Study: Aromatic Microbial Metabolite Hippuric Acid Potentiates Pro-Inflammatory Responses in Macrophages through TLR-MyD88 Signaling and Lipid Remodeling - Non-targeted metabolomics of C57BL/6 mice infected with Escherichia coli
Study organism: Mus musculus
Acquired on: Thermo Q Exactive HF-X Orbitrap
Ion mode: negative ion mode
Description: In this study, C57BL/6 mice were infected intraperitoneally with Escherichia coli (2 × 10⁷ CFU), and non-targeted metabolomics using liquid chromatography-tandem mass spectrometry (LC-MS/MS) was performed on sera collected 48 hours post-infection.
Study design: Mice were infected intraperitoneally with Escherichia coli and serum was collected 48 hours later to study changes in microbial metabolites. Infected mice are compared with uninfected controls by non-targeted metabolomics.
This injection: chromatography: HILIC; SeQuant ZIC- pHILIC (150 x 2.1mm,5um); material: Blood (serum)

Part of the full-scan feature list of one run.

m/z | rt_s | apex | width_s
93.035 | 858 | 5.5e6 | 14
73.030 | 858 | 2.7e6 | 5
116.928 | 858 | 1.5e6 | 15
450.876 | 858 | 1.1e5 | 29
138.020 | 859 | 5.8e6 | 24
86.975 | 859 | 2.0e6 | 8
889.805 | 859 | 1.2e5 | 19
115.076 | 861 | 5.1e6 | 10
174.975 | 861 | 2.3e5 | 41
156.942 | 861 | 2.2e5 | 9
274.873 | 861 | 1.3e5 | 52
88.040 | 861 | 9.4e4 | 55
101.061 | 862 | 5.4e6 | 10
78.959 | 862 | 1.4e6 | 7
86.975 | 863 | 2.0e6 | 11
141.056 | 864 | 9.1e4 | 16
140.961 | 867 | 7.4e5 | 16
93.034 | 868 | 5.5e6 | 10
725.814 | 868 | 2.0e5 | 23
350.931 | 869 | 2.1e5 | 41
901.777 | 869 | 1.1e5 | 11
274.891 | 869 | 1.1e5 | 17
86.975 | 871 | 2.2e6 | 7
115.076 | 872 | 5.3e6 | 7
129.092 | 872 | 2.7e6 | 14
171.139 | 872 | 2.2e6 | 35
196.939 | 872 | 1.8e6 | 25
116.928 | 872 | 1.6e6 | 7
78.959 | 872 | 1.5e6 | 19
93.001 | 872 | 1.1e6 | 31
135.945 | 872 | 1.7e5 | 92
174.969 | 872 | 1.3e5 | 20
121.029 | 873 | 4.8e6 | 11
89.024 | 873 | 1.1e6 | 14
394.873 | 873 | 1.9e5 | 173
237.004 | 873 | 1.0e5 | 11
93.035 | 875 | 5.3e6 | 19
96.970 | 875 | 1.3e6 | 20
350.908 | 875 | 2.2e5 | 34
461.867 | 875 | 1.4e5 | 12
900.796 | 875 | 1.3e5 | 6
101.061 | 876 | 5.3e6 | 17
116.928 | 876 | 1.6e6 | 5
176.961 | 876 | 1.1e6 | 79
572.813 | 876 | 2.9e5 | 218
330.911 | 876 | 2.6e5 | 112
470.854 | 876 | 1.4e5 | 98
386.044 | 876 | 1.2e5 | 21
350.911 | 877 | 1.8e5 | 10
212.913 | 881 | 2.1e5 | 180
257.872 | 881 | 1.1e5 | 33
115.076 | 882 | 5.1e6 | 8
87.045 | 884 | 4.1e6 | 36
393.876 | 884 | 1.5e5 | 134
274.891 | 884 | 1.1e5 | 11
116.928 | 885 | 1.5e6 | 7
174.975 | 885 | 2.2e5 | 35
174.936 | 885 | 9.0e4 | 18
174.938 | 886 | 2.5e5 | 37
115.076 | 887 | 5.1e6 | 6
73.029 | 887 | 2.8e6 | 31
78.959 | 887 | 1.4e6 | 7
174.953 | 887 | 6.2e5 | 12
174.971 | 888 | 1.5e5 | 16
156.950 | 889 | 1.6e5 | 24
174.939 | 889 | 1.4e5 | 15
252.934 | 890 | 8.3e5 | 244
219.175 | 893 | 4.7e6 | 71
93.001 | 893 | 1.1e6 | 25
174.962 | 893 | 3.4e5 | 27
350.937 | 893 | 1.0e5 | 31
143.108 | 894 | 5.2e6 | 9
86.975 | 894 | 2.4e6 | 19
180.067 | 895 | 1.5e5 | 199
174.977 | 895 | 1.3e5 | 20
73.029 | 896 | 3.0e6 | 26
121.029 | 897 | 4.8e6 | 23
90.971 | 897 | 4.4e5 | 274
388.868 | 897 | 2.4e5 | 174
78.959 | 898 | 1.5e6 | 26
350.933 | 898 | 2.3e5 | 63
156.950 | 898 | 1.9e5 | 32
825.769 | 898 | 1.5e5 | 11
274.891 | 898 | 1.2e5 | 7
115.076 | 899 | 5.5e6 | 20
129.092 | 899 | 2.7e6 | 15
86.975 | 899 | 2.2e6 | 26
185.082 | 899 | 1.3e5 | 244
94.981 | 901 | 5.7e6 | 7
196.939 | 902 | 1.7e6 | 10
174.960 | 902 | 6.2e5 | 17
101.061 | 904 | 5.3e6 | 5
171.139 | 904 | 2.2e6 | 67
89.024 | 906 | 1.1e6 | 15
174.938 | 907 | 2.1e5 | 31
549.848 | 908 | 2.2e5 | 31
174.964 | 908 | 2.1e5 | 43
649.804 | 908 | 1.5e5 | 8
430.837 | 908 | 9.9e4 | 40
96.970 | 910 | 1.1e6 | 6
174.952 | 911 | 6.7e5 | 33
134.923 | 911 | 1.2e5 | 88
114.934 | 912 | 9.4e4 | 53
96.970 | 913 | 1.3e6 | 21
129.092 | 914 | 2.8e6 | 23
115.040 | 914 | 9.2e5 | 116
115.076 | 915 | 5.0e6 | 11
87.045 | 915 | 3.7e6 | 7
196.939 | 915 | 2.0e6 | 27
118.918 | 915 | 2.8e5 | 139
350.908 | 916 | 1.8e5 | 25
93.035 | 919 | 4.8e6 | 10
113.024 | 919 | 1.2e5 | 47
101.061 | 920 | 5.4e6 | 21
121.029 | 920 | 4.6e6 | 9
87.045 | 920 | 4.0e6 | 8
350.932 | 920 | 2.1e5 | 28
174.970 | 920 | 1.6e5 | 44
736.804 | 920 | 1.2e5 | 28
157.051 | 920 | 1.1e5 | 28
199.957 | 920 | 1.0e5 | 38
274.890 | 920 | 9.1e4 | 7
93.035 | 921 | 5.5e6 | 34
84.009 | 921 | 2.5e6 | 23
93.001 | 921 | 1.1e6 | 81
294.890 | 921 | 1.5e5 | 172
570.836 | 921 | 1.0e5 | 15
251.148 | 921 | 9.1e4 | 25
88.004 | 922 | 9.6e4 | 17
156.950 | 923 | 1.6e5 | 34
86.975 | 924 | 2.0e6 | 14
174.976 | 924 | 1.8e5 | 6
737.787 | 925 | 1.4e5 | 18
115.076 | 927 | 5.1e6 | 15
101.061 | 927 | 5.1e6 | 9
73.029 | 927 | 2.8e6 | 9
78.959 | 927 | 1.4e6 | 10
406.840 | 927 | 3.1e5 | 229
350.908 | 927 | 1.9e5 | 24
912.768 | 927 | 9.9e4 | 15
93.035 | 928 | 5.3e6 | 9
129.092 | 928 | 2.8e6 | 9
174.962 | 928 | 4.8e5 | 10
156.942 | 928 | 2.2e5 | 40
550.843 | 928 | 2.0e5 | 62
174.965 | 928 | 1.7e5 | 8
374.879 | 929 | 5.9e5 | 186
174.975 | 929 | 2.0e5 | 38
626.840 | 930 | 1.3e5 | 9
274.873 | 930 | 1.2e5 | 40
388.877 | 931 | 1.2e5 | 27
121.029 | 932 | 4.7e6 | 24
334.849 | 932 | 5.6e5 | 228
350.938 | 932 | 9.5e4 | 19
101.061 | 933 | 5.5e6 | 8
73.029 | 933 | 2.8e6 | 14
350.908 | 933 | 1.8e5 | 23
78.959 | 934 | 1.4e6 | 12
352.859 | 934 | 4.4e5 | 149
216.925 | 934 | 3.5e5 | 71
93.035 | 936 | 5.3e6 | 26
174.952 | 936 | 6.4e5 | 18
234.936 | 936 | 5.9e5 | 221
230.914 | 936 | 2.5e5 | 195
350.934 | 936 | 1.7e5 | 28
813.797 | 936 | 1.7e5 | 14
174.943 | 936 | 1.3e5 | 26
812.813 | 936 | 1.0e5 | 11
889.805 | 936 | 9.7e4 | 34
174.953 | 938 | 5.9e5 | 18
157.123 | 939 | 5.7e6 | 12
115.076 | 939 | 4.9e6 | 14
138.020 | 940 | 5.7e6 | 10
410.850 | 940 | 1.1e5 | 20
548.867 | 941 | 2.0e6 | 248
414.859 | 941 | 2.5e5 | 175
824.787 | 941 | 1.1e5 | 36
572.825 | 941 | 1.0e5 | 35
835.779 | 941 | 1.0e5 | 6
91.024 | 941 | 9.7e4 | 11
159.066 | 941 | 9.2e4 | 23
80.965 | 942 | 3.0e5 | 360
174.976 | 942 | 2.1e5 | 16
428.822 | 942 | 1.2e5 | 19
396.861 | 942 | 1.1e5 | 12
560.840 | 942 | 1.0e5 | 7
372.903 | 943 | 2.7e6 | 155
234.924 | 943 | 2.2e6 | 70
570.849 | 943 | 1.1e6 | 8
746.815 | 943 | 2.9e5 | 8
659.814 | 943 | 1.5e5 | 5
594.795 | 943 | 1.5e5 | 8
648.822 | 943 | 1.5e5 | 7
559.858 | 943 | 1.3e5 | 5
647.841 | 943 | 1.2e5 | 5
274.916 | 943 | 1.0e5 | 10
84.009 | 945 | 2.4e6 | 15
394.885 | 945 | 2.3e6 | 8
86.975 | 945 | 1.9e6 | 15
592.832 | 945 | 8.7e5 | 6
